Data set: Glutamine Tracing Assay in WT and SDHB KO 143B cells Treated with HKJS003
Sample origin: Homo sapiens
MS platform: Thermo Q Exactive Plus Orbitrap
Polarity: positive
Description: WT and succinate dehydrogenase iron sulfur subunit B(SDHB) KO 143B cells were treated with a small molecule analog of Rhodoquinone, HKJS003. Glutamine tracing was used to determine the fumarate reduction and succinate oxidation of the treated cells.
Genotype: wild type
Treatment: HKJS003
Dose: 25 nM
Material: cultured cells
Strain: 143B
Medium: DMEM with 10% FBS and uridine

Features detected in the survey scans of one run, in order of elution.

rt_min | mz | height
12.79 | 482.405 | 1.1e5
12.79 | 570.458 | 1.0e5
12.79 | 137.080 | 9.7e4
12.79 | 394.353 | 6.8e4
12.79 | 420.332 | 5.8e4
12.79 | 272.186 | 4.2e4
12.79 | 97.085 | 4.0e4
12.79 | 184.889 | 3.4e4
12.79 | 141.066 | 3.2e4
12.82 | 130.164 | 7.1e4
12.82 | 137.123 | 5.6e4
12.82 | 118.082 | 5.0e4
12.82 | 226.937 | 4.5e4
12.82 | 132.166 | 4.2e4
12.82 | 377.229 | 3.8e4
12.82 | 186.912 | 3.8e4
12.82 | 687.201 | 3.6e4
12.82 | 297.960 | 3.1e4
12.84 | 137.078 | 2.1e5
12.84 | 137.061 | 9.5e4
12.84 | 137.085 | 5.3e4
12.84 | 218.984 | 4.2e4
12.84 | 126.077 | 3.7e4
12.84 | 242.907 | 2.6e4
12.89 | 137.082 | 9.6e4
12.89 | 213.075 | 5.1e4
12.89 | 198.149 | 3.9e4
12.89 | 194.154 | 3.9e4
12.89 | 129.055 | 3.6e4
12.91 | 137.081 | 1.0e5
12.91 | 137.059 | 1.0e5
12.91 | 127.076 | 4.1e4
12.91 | 142.098 | 3.9e4
12.91 | 178.159 | 3.9e4
12.94 | 219.109 | 1.8e5
12.94 | 158.093 | 1.5e5
12.94 | 317.060 | 4.8e4
12.94 | 137.096 | 4.3e4
12.94 | 235.057 | 4.1e4
12.94 | 106.087 | 4.1e4
12.94 | 84.064 | 3.9e4
12.94 | 170.154 | 3.6e4
12.94 | 165.102 | 3.5e4
12.96 | 219.083 | 2.3e5
12.96 | 130.098 | 1.2e5
12.96 | 237.081 | 6.1e4
12.96 | 232.170 | 4.2e4
12.96 | 74.077 | 2.9e4
12.96 | 270.214 | 2.5e4
12.98 | 176.117 | 2.1e5
12.98 | 130.164 | 6.8e4
12.98 | 192.102 | 4.8e4
12.98 | 97.085 | 3.8e4
12.98 | 123.092 | 3.5e4
12.98 | 89.073 | 3.4e4
12.98 | 149.082 | 3.1e4
13.01 | 238.115 | 1.1e5
13.01 | 212.212 | 3.6e4
13.01 | 157.109 | 3.5e4
13.01 | 218.984 | 3.5e4
13.01 | 105.063 | 3.1e4
13.03 | 429.279 | 4.1e4
13.03 | 159.100 | 4.0e4
13.03 | 120.091 | 3.6e4
13.03 | 171.157 | 3.3e4
13.03 | 150.103 | 2.5e4
13.06 | 216.123 | 3.1e4
13.06 | 157.086 | 2.8e4
13.08 | 117.111 | 3.5e4
13.08 | 133.101 | 3.0e4
13.08 | 164.070 | 2.7e4
13.10 | 153.077 | 3.4e4
13.13 | 130.154 | 6.3e4
13.13 | 127.123 | 3.5e4
13.13 | 102.055 | 2.8e4
13.13 | 124.004 | 2.5e4
13.15 | 222.962 | 3.4e4
13.15 | 229.236 | 2.9e4
13.15 | 184.986 | 2.6e4
13.15 | 144.077 | 2.4e4
13.18 | 173.137 | 2.4e4
13.20 | 108.058 | 4.3e4
13.20 | 213.185 | 3.2e4
13.20 | 100.040 | 3.0e4
13.22 | 289.274 | 3.7e4
13.22 | 210.149 | 2.4e4
13.27 | 377.229 | 3.3e4
13.27 | 197.009 | 3.1e4
13.27 | 267.195 | 2.8e4
13.30 | 170.154 | 3.4e4
13.30 | 240.143 | 3.3e4
13.30 | 102.067 | 3.1e4
13.30 | 167.082 | 2.9e4
13.32 | 124.059 | 3.9e4
13.32 | 279.101 | 3.7e4
13.32 | 304.176 | 3.0e4
13.35 | 222.921 | 4.5e4
13.35 | 118.091 | 4.3e4
13.35 | 148.087 | 3.5e4
13.35 | 311.294 | 3.4e4
13.35 | 420.332 | 3.3e4
13.35 | 214.099 | 2.9e4
13.35 | 158.922 | 2.8e4
13.37 | 219.983 | 3.8e4
13.37 | 108.058 | 3.5e4
13.39 | 104.107 | 3.1e5
13.39 | 234.918 | 2.8e4
13.39 | 313.176 | 2.7e4
13.39 | 212.165 | 2.6e4
13.42 | 99.045 | 3.1e4
13.42 | 141.066 | 2.8e4
13.42 | 761.220 | 2.7e4
13.42 | 206.118 | 2.5e4
13.44 | 178.159 | 3.8e4
13.44 | 239.164 | 2.9e4
13.47 | 150.027 | 3.3e4
13.47 | 222.149 | 3.3e4
13.47 | 164.070 | 3.0e4
13.47 | 142.159 | 2.5e4
13.49 | 189.135 | 1.0e5
13.49 | 133.101 | 3.3e4
13.49 | 611.185 | 2.9e4
13.51 | 114.055 | 3.7e4
13.51 | 242.907 | 3.5e4
13.51 | 167.082 | 3.1e4
13.51 | 198.113 | 2.9e4
13.51 | 93.070 | 2.9e4
13.51 | 294.228 | 2.5e4
13.54 | 106.053 | 3.8e4
13.54 | 108.058 | 3.7e4
13.54 | 182.154 | 2.9e4
13.56 | 167.118 | 4.1e4
13.56 | 202.918 | 3.0e4
13.56 | 177.128 | 2.9e4
13.56 | 208.170 | 2.9e4
13.56 | 84.064 | 2.8e4
13.56 | 130.150 | 2.3e4
13.59 | 199.169 | 3.2e4
13.59 | 96.056 | 2.8e4
13.61 | 145.142 | 2.9e4
13.64 | 196.118 | 3.9e4
13.66 | 358.234 | 3.4e4
13.66 | 197.009 | 3.2e4
13.68 | 234.222 | 3.2e4
13.68 | 164.144 | 3.2e4
13.71 | 130.154 | 6.7e4
13.71 | 162.907 | 4.0e4
13.71 | 150.078 | 3.9e4
13.71 | 229.236 | 3.9e4
13.71 | 182.154 | 2.8e4
13.71 | 161.999 | 2.5e4
13.73 | 252.163 | 1.1e5
13.73 | 179.118 | 2.5e4
13.76 | 78.956 | 4.0e4
13.76 | 158.081 | 3.7e4
13.76 | 429.279 | 3.5e4
13.76 | 300.254 | 3.2e4
13.76 | 85.065 | 2.6e4
13.78 | 216.123 | 3.7e4
13.78 | 143.049 | 2.7e4
13.78 | 196.170 | 2.6e4
13.78 | 167.082 | 2.4e4
13.80 | 109.065 | 3.8e4
13.80 | 88.079 | 3.5e4
13.80 | 84.064 | 3.1e4
13.80 | 171.157 | 3.1e4
13.80 | 162.091 | 2.6e4
13.80 | 283.227 | 2.3e4
13.83 | 108.058 | 4.0e4
13.85 | 118.091 | 4.3e4
13.85 | 150.103 | 2.9e4
13.85 | 379.969 | 2.8e4
13.85 | 389.346 | 2.8e4
13.85 | 201.112 | 2.6e4
13.88 | 127.123 | 3.7e4
13.88 | 131.082 | 3.3e4
13.88 | 240.143 | 3.2e4
13.88 | 113.091 | 3.2e4
13.88 | 138.055 | 3.2e4
13.90 | 169.122 | 3.7e4
13.90 | 296.926 | 3.6e4
13.90 | 133.101 | 3.2e4
13.90 | 330.073 | 2.9e4
13.90 | 258.939 | 2.6e4
13.90 | 102.055 | 2.4e4
13.95 | 126.055 | 3.3e4
13.97 | 130.164 | 6.7e4
13.97 | 118.091 | 4.6e4
14.00 | 259.190 | 4.0e4
14.00 | 162.907 | 3.7e4
14.00 | 161.096 | 3.4e4
14.00 | 202.922 | 3.2e4
14.00 | 142.142 | 3.0e4
14.00 | 197.009 | 2.5e4
14.02 | 170.154 | 3.8e4
14.02 | 96.056 | 3.1e4
14.02 | 179.107 | 3.1e4
14.02 | 74.118 | 3.0e4
14.02 | 180.067 | 2.4e4
14.05 | 89.073 | 3.5e4
14.05 | 213.112 | 3.2e4
14.05 | 206.118 | 3.0e4
14.07 | 250.051 | 3.6e4
14.07 | 239.164 | 3.0e4
14.07 | 151.112 | 2.7e4
14.07 | 212.212 | 2.7e4
14.09 | 127.112 | 3.7e4
14.09 | 103.006 | 3.6e4
14.09 | 234.222 | 3.5e4
14.09 | 210.113 | 3.3e4
14.09 | 154.913 | 3.2e4
14.09 | 179.990 | 3.0e4
14.12 | 108.058 | 4.0e4
14.12 | 131.165 | 3.5e4
14.12 | 294.228 | 3.2e4
14.12 | 169.086 | 3.0e4
14.12 | 230.139 | 2.7e4
14.14 | 182.154 | 3.2e4
14.14 | 83.050 | 2.7e4
14.17 | 172.146 | 4.4e4
14.17 | 96.064 | 3.2e4
14.17 | 229.236 | 3.2e4
14.17 | 167.093 | 2.4e4
14.19 | 99.045 | 2.5e4
14.22 | 130.154 | 6.8e4
14.22 | 118.082 | 5.0e4
14.22 | 114.055 | 3.6e4
14.22 | 127.123 | 3.5e4
14.22 | 131.082 | 2.8e4
14.22 | 171.142 | 2.8e4
14.22 | 117.111 | 2.3e4
14.24 | 133.080 | 3.2e4
14.24 | 212.033 | 2.9e4
14.24 | 163.098 | 2.8e4
14.24 | 165.091 | 2.7e4
14.24 | 133.101 | 2.5e4
14.26 | 173.137 | 3.0e4
14.26 | 242.907 | 2.4e4
14.29 | 314.105 | 3.8e4
14.29 | 175.090 | 3.8e4
14.29 | 116.962 | 3.2e4
14.29 | 138.055 | 3.2e4
14.29 | 222.149 | 3.2e4
14.29 | 300.253 | 3.0e4
14.29 | 135.117 | 2.9e4
14.29 | 126.055 | 2.8e4
14.31 | 154.990 | 4.4e4
14.31 | 223.118 | 3.6e4
14.31 | 202.918 | 3.0e4
14.34 | 118.090 | 4.6e4
14.34 | 120.091 | 4.6e4
14.34 | 311.295 | 3.7e4
14.34 | 214.180 | 3.3e4
14.34 | 394.353 | 3.2e4
14.34 | 95.050 | 3.2e4
14.34 | 379.969 | 3.0e4
14.36 | 611.185 | 3.1e4
14.36 | 93.070 | 3.0e4
14.38 | 152.036 | 4.8e4
14.38 | 250.051 | 3.5e4
14.38 | 124.004 | 3.3e4
14.38 | 122.060 | 3.1e4
14.38 | 389.345 | 2.7e4
14.38 | 98.080 | 2.5e4
14.41 | 102.055 | 3.9e4
14.41 | 74.103 | 3.7e4
14.41 | 253.216 | 3.6e4
14.41 | 137.065 | 3.3e4
14.41 | 179.107 | 2.7e4
14.43 | 74.095 | 1.4e5
14.43 | 160.097 | 4.1e4
14.43 | 108.058 | 4.0e4
14.43 | 144.066 | 4.0e4
14.43 | 117.111 | 3.2e4
14.43 | 162.091 | 2.9e4
14.43 | 149.133 | 2.9e4
14.43 | 283.263 | 2.7e4
14.46 | 141.066 | 3.8e4
14.46 | 133.101 | 3.2e4
14.46 | 133.100 | 3.1e4
14.46 | 105.063 | 3.0e4
14.46 | 155.082 | 2.9e4
14.48 | 162.907 | 4.5e4
14.48 | 99.045 | 3.9e4
14.48 | 313.176 | 3.3e4
14.48 | 213.112 | 3.0e4
14.48 | 143.049 | 2.9e4
14.48 | 429.279 | 2.8e4
14.51 | 140.071 | 3.3e4
14.51 | 197.129 | 3.1e4
14.53 | 185.184 | 3.7e4
14.53 | 129.055 | 3.5e4
14.53 | 475.957 | 3.4e4
14.53 | 144.077 | 2.6e4
14.55 | 164.144 | 3.8e4
14.55 | 172.112 | 3.5e4
14.55 | 124.059 | 3.2e4
14.55 | 161.096 | 3.2e4
14.55 | 134.071 | 2.9e4
14.55 | 154.913 | 2.7e4
14.58 | 130.164 | 6.9e4
14.58 | 137.065 | 3.1e4
14.58 | 526.432 | 3.1e4
14.58 | 131.082 | 3.0e4
14.58 | 149.082 | 2.8e4
14.63 | 438.379 | 3.9e4
14.63 | 138.055 | 3.5e4
14.63 | 130.166 | 3.1e4
14.63 | 89.073 | 3.0e4
14.65 | 130.164 | 7.8e4
14.65 | 118.091 | 4.8e4
14.65 | 74.106 | 3.3e4
14.65 | 177.128 | 3.0e4
14.67 | 142.098 | 3.8e4
14.67 | 171.157 | 3.7e4
14.67 | 151.112 | 2.9e4
14.67 | 358.234 | 2.9e4
14.72 | 116.053 | 3.6e4
14.72 | 171.142 | 2.9e4
14.72 | 196.170 | 2.9e4
14.77 | 482.406 | 3.1e4
14.77 | 212.165 | 2.9e4
14.80 | 169.097 | 4.2e4
14.80 | 186.124 | 3.0e4
14.82 | 300.253 | 4.3e4
14.82 | 239.201 | 4.3e4
14.82 | 120.091 | 4.2e4
14.82 | 164.070 | 3.3e4
14.82 | 126.055 | 3.1e4
14.82 | 136.950 | 2.4e4
14.84 | 108.058 | 4.3e4
14.84 | 133.100 | 3.9e4
14.84 | 141.066 | 3.0e4
14.84 | 161.999 | 2.9e4
14.84 | 134.097 | 2.5e4
14.87 | 171.157 | 4.0e4
14.87 | 377.229 | 3.4e4
14.87 | 166.117 | 3.4e4
14.87 | 100.040 | 3.4e4
14.87 | 274.201 | 3.3e4
14.87 | 117.066 | 3.2e4
14.87 | 351.937 | 3.2e4
14.87 | 253.180 | 3.1e4
14.87 | 167.082 | 2.7e4
14.89 | 104.107 | 1.8e5
14.89 | 74.095 | 1.5e5
14.89 | 88.079 | 4.8e4
14.89 | 163.098 | 4.3e4
14.89 | 186.912 | 3.2e4
14.89 | 173.137 | 3.1e4
14.92 | 122.060 | 3.5e4
14.94 | 134.071 | 3.5e4
14.94 | 222.921 | 3.5e4
14.94 | 267.232 | 3.0e4
14.96 | 192.102 | 3.6e4
14.99 | 96.056 | 3.9e4
14.99 | 256.984 | 3.2e4
14.99 | 389.345 | 3.1e4
14.99 | 394.353 | 2.9e4
15.01 | 230.139 | 3.3e4
15.01 | 142.142 | 3.2e4
15.01 | 237.164 | 2.8e4
15.01 | 212.212 | 2.6e4
15.06 | 379.969 | 3.7e4
15.06 | 210.113 | 3.6e4
15.06 | 153.077 | 3.5e4
15.06 | 298.020 | 2.5e4
15.06 | 183.169 | 2.4e4
15.09 | 119.086 | 8.3e4
15.09 | 130.154 | 6.9e4
15.09 | 199.170 | 3.8e4
15.09 | 399.013 | 3.2e4
15.09 | 234.918 | 3.2e4
15.11 | 250.051 | 3.5e4
15.13 | 108.058 | 5.2e4
15.13 | 118.082 | 5.0e4
15.13 | 215.175 | 3.6e4
15.13 | 161.096 | 3.4e4
15.13 | 429.279 | 3.4e4
15.13 | 197.009 | 3.4e4
15.13 | 163.098 | 3.2e4
15.13 | 182.154 | 3.1e4
15.13 | 93.070 | 2.9e4
15.13 | 246.170 | 2.9e4
15.13 | 202.922 | 2.7e4
15.16 | 201.112 | 4.1e4
15.16 | 133.101 | 3.9e4
15.16 | 283.263 | 3.4e4
15.16 | 95.050 | 3.4e4
15.16 | 274.994 | 3.2e4
15.16 | 179.107 | 3.1e4
15.16 | 294.228 | 2.8e4
15.18 | 198.113 | 4.5e4
15.18 | 89.073 | 4.2e4
15.18 | 160.097 | 3.7e4
15.18 | 145.142 | 3.1e4
15.18 | 227.128 | 2.9e4
15.18 | 162.091 | 2.4e4
15.21 | 169.122 | 4.8e4
15.21 | 184.986 | 4.0e4
